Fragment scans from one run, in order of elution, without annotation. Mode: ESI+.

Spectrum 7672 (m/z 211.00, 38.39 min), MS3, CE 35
170.0851 4
178.9921 100

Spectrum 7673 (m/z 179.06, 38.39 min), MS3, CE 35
122.9753 37
133.0250 16
137.1501 6
147.0207 51
149.0416 4
151.0619 100
161.1431 15
164.0549 11

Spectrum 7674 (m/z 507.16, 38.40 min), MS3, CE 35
257.0729 8
309.2300 18
354.3713 65
356.7698 25
489.0682 100

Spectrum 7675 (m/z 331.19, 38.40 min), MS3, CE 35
168.1848 6
169.1826 9
170.0659 7
184.1024 10
188.0851 9
195.0490 14
196.2462 6
197.1789 7
212.2056 12
213.1940 13
215.0405 7
229.0258 11
230.0671 14
239.1613 8
240.1361 9
241.1424 7
243.1480 23
245.0852 8
257.1368 31
258.2173 20
267.1487 11
268.1075 11
270.3895 6
285.2117 100
286.0959 16
287.2745 8
295.2933 10
313.1245 14

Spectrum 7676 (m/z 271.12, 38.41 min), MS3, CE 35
254.0708 100

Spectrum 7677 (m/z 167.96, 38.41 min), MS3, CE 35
83.0399 3
98.1363 4
107.9447 3
109.9716 100
122.0243 6
123.8636 6
125.9539 74
127.0013 16
137.9131 38
139.9000 4
149.9313 84

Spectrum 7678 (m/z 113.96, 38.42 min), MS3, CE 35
95.9491 100

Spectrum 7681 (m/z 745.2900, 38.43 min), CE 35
373.2022 8
391.1230 10
421.0117 6
462.1656 5
474.4663 5
493.3108 7
541.0753 7
565.2548 11
583.1842 32
598.4929 5
601.3692 15
619.1544 7
643.5474 9
654.8494 13
671.9819 18
683.5396 8
684.5536 11
685.2063 10
701.3573 8
703.3729 14
706.1998 33
708.4732 6
709.5013 13
718.2402 22
726.5460 47
727.3876 100
732.5233 39
735.8752 14

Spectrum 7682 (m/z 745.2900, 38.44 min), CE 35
331.0190 31
332.8787 37
425.2835 7
524.7800 33
566.4033 28
568.1567 99
590.4595 33
609.7144 7
620.6297 20
628.3530 25
660.5680 10
692.1887 48
699.9222 24
701.1135 23
705.0902 8
718.6974 55
719.3535 22
727.2944 27
728.4550 100
729.2308 22

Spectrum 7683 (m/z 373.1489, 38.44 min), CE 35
178.9893 29
180.1144 27
193.0481 7
194.1165 9
211.0108 86
212.0285 100
324.2188 3
356.2835 11

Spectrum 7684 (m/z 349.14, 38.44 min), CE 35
271.1407 6
331.1673 100

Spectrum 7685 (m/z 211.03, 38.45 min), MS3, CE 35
178.9944 100

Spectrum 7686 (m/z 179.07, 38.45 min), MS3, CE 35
119.1268 6
123.0219 28
132.8727 20
137.1292 14
147.0224 48
147.9784 5
148.9318 6
151.0814 100
161.0617 24
164.0793 4

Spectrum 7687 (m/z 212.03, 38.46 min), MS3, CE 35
179.1492 20
179.9981 100

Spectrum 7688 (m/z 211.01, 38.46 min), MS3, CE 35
168.8911 3
178.9798 100

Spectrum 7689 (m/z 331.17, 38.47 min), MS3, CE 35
144.0901 8
167.9222 7
184.1028 7
185.2478 8
188.0758 6
194.9878 12
212.1105 17
213.0302 8
215.0407 11
230.1487 12
233.4399 6
239.1220 8
240.3012 10
241.1020 10
243.1568 21
245.0616 6
248.9612 6
255.0506 10
257.1799 34
258.2307 28
267.1306 16
268.1385 17
271.1512 7
285.1526 100
286.2804 11
287.2691 11
295.1807 20
313.2202 18

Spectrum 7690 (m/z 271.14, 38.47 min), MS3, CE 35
254.1027 100

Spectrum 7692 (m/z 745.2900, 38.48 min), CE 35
271.1251 11
361.0290 9
368.2207 14
373.2875 10
399.4079 10
403.4661 9
421.4844 8
457.5475 10
468.2610 8
505.5189 7
549.4293 7
583.4522 12
598.3987 18
606.0541 7
629.6287 11
661.8268 7
683.6047 9
684.6787 23
699.4774 19
703.5873 28
707.8555 14
709.2490 7
714.0020 6
717.8383 42
718.6375 28
724.4839 7
727.2277 100
727.9913 15

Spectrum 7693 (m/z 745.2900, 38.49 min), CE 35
392.0897 7
518.2822 9
551.2058 8
584.4889 9
595.3939 6
600.4156 9
636.6052 28
651.1934 10
655.6105 4
660.0485 13
662.4769 8
666.3922 25
682.6429 24
692.6154 14
702.5264 17
704.1335 12
709.9299 60
718.2664 52
728.3919 100
735.9036 41
736.6292 20

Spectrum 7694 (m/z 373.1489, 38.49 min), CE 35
170.0407 4
171.0469 3
179.0323 16
180.0253 28
193.0646 5
194.1076 9
211.0641 71
212.0316 100
356.0146 10

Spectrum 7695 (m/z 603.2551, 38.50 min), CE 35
211.0399 21
231.1000 21
256.8472 4
323.3021 4
373.1656 100
392.3682 7
398.2787 3
400.2856 5
405.3434 8
409.4892 4
422.3734 10
424.3412 4
438.3299 4
440.8361 19
441.4824 13
451.3973 5
488.4356 6
513.1592 5
514.4402 4
533.2841 4
543.3075 7
549.2014 8
558.3901 8
567.3266 23
584.3253 23
585.3974 44
586.2731 5
594.1036 7

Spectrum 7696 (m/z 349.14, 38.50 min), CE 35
271.1195 5
331.1426 100

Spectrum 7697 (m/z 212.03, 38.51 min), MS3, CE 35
179.0886 12
180.0055 100

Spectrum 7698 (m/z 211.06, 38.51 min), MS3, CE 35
179.0446 100

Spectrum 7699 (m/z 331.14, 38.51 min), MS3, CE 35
169.0576 7
187.9989 9
194.0844 5
195.0961 12
199.0145 6
212.1301 16
215.1180 12
223.0555 9
225.0647 10
229.1545 13
230.0880 20
239.3618 7
241.2253 8
243.1559 30
245.2506 6
249.1114 6
257.0618 38
258.2699 14
267.1768 9
268.2313 10
269.2261 9
271.1856 6
285.1346 100
286.1243 17
295.1974 17
301.1240 6
303.2646 7
313.1481 21

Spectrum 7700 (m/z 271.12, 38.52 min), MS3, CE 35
254.1741 100

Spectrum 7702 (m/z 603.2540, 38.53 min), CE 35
179.0514 4
193.1245 3
211.0289 20
231.0798 6
311.8749 4
355.4273 3
373.0997 100
477.4389 4
575.7443 5
584.9889 8

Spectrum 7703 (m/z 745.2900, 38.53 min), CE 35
260.2909 13
271.1611 24
362.3993 14
450.1614 80
488.5573 16
564.4330 47
566.5258 11
583.3584 18
584.3033 65
602.1520 8
638.3447 22
655.5419 49
657.1735 49
660.5674 30
668.5044 26
686.6015 25
703.6199 27
705.0319 15
710.2596 61
715.2319 77
718.3271 46
719.5436 45
728.5563 100

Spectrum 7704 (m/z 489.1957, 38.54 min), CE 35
165.0797 9
183.0074 12
201.0668 12
231.2373 3
235.1012 4
291.0370 33
309.1777 83
327.0660 100
345.1898 59
363.1115 4
373.1226 3
399.1681 3
435.2345 17
443.2926 5
452.6986 15
453.3075 52
470.5760 7
471.1911 66

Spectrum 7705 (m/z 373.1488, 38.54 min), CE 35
170.1200 4
179.0069 20
180.0577 25
193.0695 5
194.0977 9
210.9899 81
212.0300 100
356.2203 10

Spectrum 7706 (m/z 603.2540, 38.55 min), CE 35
193.1775 3
194.1472 7
210.9993 27
212.0456 16
231.1252 4
231.9339 5
272.9134 4
286.3300 7
373.0900 98
374.1291 89
405.8938 4
416.3779 10
442.2595 7
472.0479 4
504.4134 7
513.1913 9
520.2143 12
544.2723 5
547.3704 9
550.0677 15
556.2621 4
558.5239 11
559.2176 5
567.6708 15
568.4612 16
586.1755 100
587.2454 6
595.9661 10

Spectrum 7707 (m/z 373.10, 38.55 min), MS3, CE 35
169.9737 4
178.9917 27
193.0470 7
211.0783 100
245.4254 4
277.2110 4

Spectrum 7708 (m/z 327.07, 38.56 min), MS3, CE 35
108.9670 4
119.0144 8
126.8344 9
137.0228 4
152.9102 4
165.0905 31
183.0591 36
225.1154 5
235.2738 5
278.6633 10
291.1793 9
309.2756 100

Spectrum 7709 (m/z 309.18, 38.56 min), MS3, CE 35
109.0418 11
118.9699 37
131.0273 8
137.0367 17
155.0695 16
161.0665 17
162.9986 8
165.1871 64
183.0760 64
215.1438 87
216.8858 7
245.1426 25
263.1842 61
290.8824 100

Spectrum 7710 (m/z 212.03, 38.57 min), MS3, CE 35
179.0956 9
180.0071 100
184.0211 5

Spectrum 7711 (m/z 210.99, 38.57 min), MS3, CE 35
170.1198 6
179.0439 100

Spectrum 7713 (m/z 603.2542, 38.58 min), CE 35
179.0204 5
210.9744 17
231.1238 11
373.1840 100
389.3616 9
414.9169 4
440.2009 4
441.3522 7
525.0341 8
541.6171 4
549.3814 3
567.1557 12
567.7759 4
585.1002 51
586.3293 11
593.1589 4

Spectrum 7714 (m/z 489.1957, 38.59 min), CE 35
165.0581 7
183.0568 25
200.8878 14
224.9031 3
234.9585 6
262.8022 9
278.2877 10
291.1135 41
309.2134 83
327.1500 83
345.0841 60
374.1839 3
399.0495 4
417.2376 6
435.1927 31
443.0796 6
453.2401 80
471.1168 100

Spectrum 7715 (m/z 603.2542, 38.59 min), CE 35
179.1419 4
191.2221 5
193.9597 3
211.0369 15
231.1525 5
286.1093 4
373.0883 64
374.1121 80
382.1663 3
387.3203 4
416.0556 17
418.1973 4
422.6718 3
440.1901 4
441.3038 3
442.2999 9
452.1619 4
489.2102 3
513.4233 6
520.4824 9
550.2989 22
567.5014 10
568.4346 12
576.9117 5
585.1422 10
586.3928 100
587.5756 5

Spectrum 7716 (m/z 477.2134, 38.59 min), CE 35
289.0088 4
431.2126 100
459.0031 5

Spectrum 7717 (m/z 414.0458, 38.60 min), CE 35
233.1711 17
234.2415 4
293.8603 5
315.3609 4
324.0611 24
353.0996 4
359.4120 3
370.3612 6
377.3285 46
378.3457 17
386.2876 3
395.1865 100
396.2114 49
404.9449 5

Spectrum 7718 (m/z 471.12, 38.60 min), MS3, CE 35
137.0343 11
154.9289 5
165.0000 6
182.8013 26
200.8568 11
224.7736 4
227.2454 27
244.9559 3
263.0449 46
291.3208 29
308.9864 100
309.5978 7
327.0970 34
328.1709 4
351.0432 5
355.1938 5
389.4999 9
417.1348 28
422.7101 8
435.2238 33
453.2900 45

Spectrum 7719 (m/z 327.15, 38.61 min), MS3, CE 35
109.0745 5
137.0224 23
164.9353 49
182.8622 95
200.7744 21
201.4491 15
233.3154 9
245.0244 18
273.2822 20
278.5173 16
281.0457 10
291.0992 60
309.2277 100

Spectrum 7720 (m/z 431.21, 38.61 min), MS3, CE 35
224.9827 27
243.0119 29
260.9089 9
297.2213 4
358.9503 3
377.1585 61
395.1401 81
411.2261 16
413.2304 100

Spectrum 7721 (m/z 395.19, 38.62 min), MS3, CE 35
192.0974 7
206.1848 18
206.9913 6
219.0772 33
220.3554 8
224.9765 6
233.2062 60
234.0743 9
243.1935 12
249.3983 8
251.3283 46
275.1503 7
278.9769 6
288.1947 10
291.3023 5
297.3383 9
300.7357 9
305.4171 6
307.2197 6
319.5343 8
347.3325 7
349.0467 23
359.2309 7
360.2225 7
365.2024 27
367.3546 5
376.5476 14
377.2449 100

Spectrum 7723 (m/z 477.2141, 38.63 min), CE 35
288.9204 4
431.1888 100

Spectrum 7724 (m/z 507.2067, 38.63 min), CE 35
309.2496 16
327.2809 19
345.0783 10
422.4345 5
435.3121 3
452.0856 3
453.2592 8
471.1572 41
472.9819 5
488.5750 43
489.1996 100
495.0919 5
498.3065 4

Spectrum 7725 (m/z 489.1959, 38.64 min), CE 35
164.9230 8
182.9017 17
201.0931 8
245.1094 9
263.0787 4
291.0973 36
296.1389 3
301.2485 6
309.2573 65
327.0912 100
345.1585 53
363.2813 4
369.2928 5
374.3193 4
381.0299 3
399.1701 5
417.1145 5
435.1789 19
443.1616 8
453.1218 55
470.1673 9
471.2841 85
480.0288 3

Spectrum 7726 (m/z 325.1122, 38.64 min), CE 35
144.9047 5
162.8685 8
191.1111 5
253.0398 6
258.8725 9
268.1461 100
269.2599 38
271.1339 13
288.8344 66
307.1203 52

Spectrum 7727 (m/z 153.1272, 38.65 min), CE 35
92.9902 14
95.0210 4
106.9955 10
109.0692 3
135.0377 100

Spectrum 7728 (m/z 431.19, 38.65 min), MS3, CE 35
224.9743 29
242.9849 21
260.9171 6
307.2279 4
359.0875 5
377.1137 42
395.2302 73
411.2550 4
413.2103 100

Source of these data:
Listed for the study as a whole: food metagenome, blank sample
Instrument: LTQ-FT (Thermo Fisher Scientific)
Run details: organism: food metagenome; food: Honey
Dataset: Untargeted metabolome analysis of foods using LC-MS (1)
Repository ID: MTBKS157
